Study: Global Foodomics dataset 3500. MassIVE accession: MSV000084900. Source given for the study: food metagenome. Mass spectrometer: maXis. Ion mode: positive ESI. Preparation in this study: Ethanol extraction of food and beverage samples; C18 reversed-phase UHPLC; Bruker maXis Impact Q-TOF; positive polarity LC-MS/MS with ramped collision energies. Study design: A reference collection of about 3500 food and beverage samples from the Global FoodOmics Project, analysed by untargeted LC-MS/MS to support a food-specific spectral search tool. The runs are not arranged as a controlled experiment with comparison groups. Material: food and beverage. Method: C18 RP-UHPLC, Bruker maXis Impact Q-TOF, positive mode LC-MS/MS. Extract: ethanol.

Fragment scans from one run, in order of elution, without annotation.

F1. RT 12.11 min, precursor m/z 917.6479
#Peak m/z;Abund %
95.088;6
109.098;6
133.091;10
147.117;6
175.144;6
245.226;12
263.238;16
307.263;100
308.266;26
309.274;8
794.473;5
794.981;7
915.683;6
917.651;38

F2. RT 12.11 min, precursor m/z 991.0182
#Peak m/z;Abund %
133.088;7
195.122;8
245.227;20
263.234;24
264.246;7
307.263;100
308.264;26
309.283;10
311.292;9
729.409;13
730.413;10
883.045;6
989.366;6
991.021;58

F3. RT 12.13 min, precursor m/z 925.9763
#Peak m/z;Abund %
89.062;7
133.084;11
245.223;11
263.241;22
307.263;100
308.266;26
321.240;8
794.483;10
794.979;10
795.492;7
921.973;15
922.312;9
922.652;7
925.983;53

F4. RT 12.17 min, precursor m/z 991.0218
#Peak m/z;Abund %
123.116;7
133.087;9
207.176;6
245.223;12
246.244;5
263.237;29
307.263;100
308.267;14
309.274;7
311.299;7
729.902;5
882.539;6
986.687;5
991.016;44

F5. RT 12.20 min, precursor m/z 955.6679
#Peak m/z;Abund %
133.088;14
195.123;9
245.227;15
263.238;17
307.263;100
308.269;17
309.279;9
816.490;7
951.676;9
951.989;9
952.725;46
953.229;70
953.728;52
955.663;35

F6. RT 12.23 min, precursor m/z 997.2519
#Peak m/z;Abund %
165.091;8
245.226;16
263.237;37
307.262;100
308.267;16
309.279;13
891.656;7
993.689;12
994.355;15
994.720;35
995.026;9
995.227;36
995.737;22
997.254;70

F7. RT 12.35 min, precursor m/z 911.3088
#Peak m/z;Abund %
133.088;10
177.113;9
263.233;21
307.262;100
308.267;26
309.277;11
641.353;8
907.634;17
907.967;9
908.308;10
908.693;16
909.202;17
909.706;11
911.306;78

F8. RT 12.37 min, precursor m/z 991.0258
#Peak m/z;Abund %
133.086;6
153.129;4
163.150;5
239.149;5
245.229;10
263.238;19
264.240;6
307.264;100
308.267;18
309.276;9
311.292;6
987.031;5
989.360;5
991.016;41

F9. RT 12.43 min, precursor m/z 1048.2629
#Peak m/z;Abund %
95.088;5
133.086;9
245.227;8
263.235;11
307.263;55
308.264;6
309.274;5
614.394;5
921.525;12
922.523;7
1044.728;6
1045.050;7
1045.402;6
1048.260;100

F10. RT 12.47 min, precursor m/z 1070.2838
#Peak m/z;Abund %
89.063;5
133.087;9
245.226;5
263.237;8
307.264;85
308.270;15
636.405;10
636.916;7
965.544;6
966.566;9
1067.294;5
1067.767;5
1068.088;7
1070.274;100

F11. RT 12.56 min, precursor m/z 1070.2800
#Peak m/z;Abund %
89.061;8
144.078;6
166.094;6
245.226;7
263.236;8
307.264;60
308.268;21
965.541;5
1067.070;5
1067.743;5
1068.057;6
1068.741;8
1070.272;100

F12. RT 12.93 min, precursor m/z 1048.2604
#Peak m/z;Abund %
133.087;8
144.076;6
245.228;4
263.235;9
307.263;57
308.265;11
614.395;6
921.521;14
1044.066;4
1044.392;9
1044.726;10
1045.051;7
1045.389;7
1048.263;100

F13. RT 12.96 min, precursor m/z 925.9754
#Peak m/z;Abund %
133.088;8
245.228;11
263.238;22
307.262;100
308.267;26
309.278;12
794.478;12
794.985;7
816.999;8
921.991;8
922.319;14
922.642;9
922.994;7
925.983;83

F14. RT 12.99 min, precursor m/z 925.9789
#Peak m/z;Abund %
109.102;7
133.084;11
195.123;8
245.225;15
263.236;22
307.263;100
308.269;22
309.282;6
794.480;12
794.977;14
816.493;11
816.993;9
922.648;10
925.985;42

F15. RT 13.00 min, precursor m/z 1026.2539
#Peak m/z;Abund %
133.085;10
144.083;6
210.116;7
245.227;9
263.237;17
307.262;73
308.266;22
309.271;7
877.500;16
1023.389;7
1023.724;7
1024.379;7
1024.691;8
1026.248;100

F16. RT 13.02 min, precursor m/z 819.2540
#Peak m/z;Abund %
123.119;7
144.079;9
245.226;10
263.235;17
307.263;100
308.265;17
472.259;19
472.758;7
603.359;15
603.879;9
743.492;16
743.990;18
744.490;7
819.256;66

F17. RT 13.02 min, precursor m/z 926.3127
#Peak m/z;Abund %
133.085;9
195.125;6
245.225;10
263.237;22
307.264;100
308.267;24
309.274;8
794.489;13
794.980;11
816.497;8
817.000;12
922.314;7
922.654;6
926.318;58

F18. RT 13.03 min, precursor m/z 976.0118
#Peak m/z;Abund %
95.086;6
133.085;12
177.115;8
239.148;7
245.224;14
263.237;22
307.263;100
308.267;22
309.276;7
707.396;9
972.722;11
973.211;10
973.714;8
976.009;68

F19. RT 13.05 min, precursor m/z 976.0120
#Peak m/z;Abund %
89.061;9
133.086;18
149.133;7
245.227;16
263.237;36
264.244;7
307.263;100
308.266;35
309.274;9
707.401;8
729.397;9
972.709;6
973.216;9
976.007;72

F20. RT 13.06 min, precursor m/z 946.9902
#Peak m/z;Abund %
133.086;9
195.124;6
245.228;18
263.237;23
307.264;100
308.264;16
309.276;5
525.295;5
541.368;5
685.385;7
685.877;5
816.494;5
839.007;6
946.991;52

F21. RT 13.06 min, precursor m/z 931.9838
#Peak m/z;Abund %
89.060;5
133.086;15
177.113;7
195.124;6
245.225;11
263.235;21
307.263;100
308.267;22
663.363;8
816.492;8
928.880;6
929.132;8
930.319;5
931.989;59

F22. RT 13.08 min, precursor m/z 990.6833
#Peak m/z;Abund %
89.061;8
133.087;15
245.227;19
263.233;30
264.239;7
307.263;100
308.269;24
309.275;9
729.403;10
729.905;7
751.921;10
882.533;7
883.040;8
990.686;87

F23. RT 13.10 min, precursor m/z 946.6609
#Peak m/z;Abund %
133.085;21
144.078;6
245.226;14
263.239;29
307.264;100
308.268;23
309.274;10
641.353;7
663.368;8
685.383;7
707.388;7
925.970;6
943.630;7
946.659;71

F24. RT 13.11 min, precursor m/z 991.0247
#Peak m/z;Abund %
133.087;15
163.150;7
177.113;5
245.227;15
263.239;27
289.256;5
307.262;100
308.269;20
309.280;6
729.402;9
729.911;7
882.546;6
987.656;6
991.017;71

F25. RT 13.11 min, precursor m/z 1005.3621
#Peak m/z;Abund %
133.085;21
177.112;9
195.123;10
245.227;15
263.237;25
307.263;100
308.267;25
309.276;8
569.315;8
773.933;12
1002.158;11
1002.656;9
1003.718;8
1005.361;73

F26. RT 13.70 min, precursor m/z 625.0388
#Peak m/z;Abund %
477.990;4
540.007;11
558.017;4
622.029;100
623.032;18

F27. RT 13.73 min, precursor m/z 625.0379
#Peak m/z;Abund %
477.989;4
540.006;11
558.017;4
622.029;100
623.032;17

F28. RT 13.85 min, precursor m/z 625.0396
#Peak m/z;Abund %
540.006;10
622.029;100
623.032;18

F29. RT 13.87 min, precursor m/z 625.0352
#Peak m/z;Abund %
477.989;5
540.005;12
558.016;4
622.029;100
623.031;18

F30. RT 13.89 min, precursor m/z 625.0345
#Peak m/z;Abund %
477.989;4
540.006;10
622.029;100
623.031;17
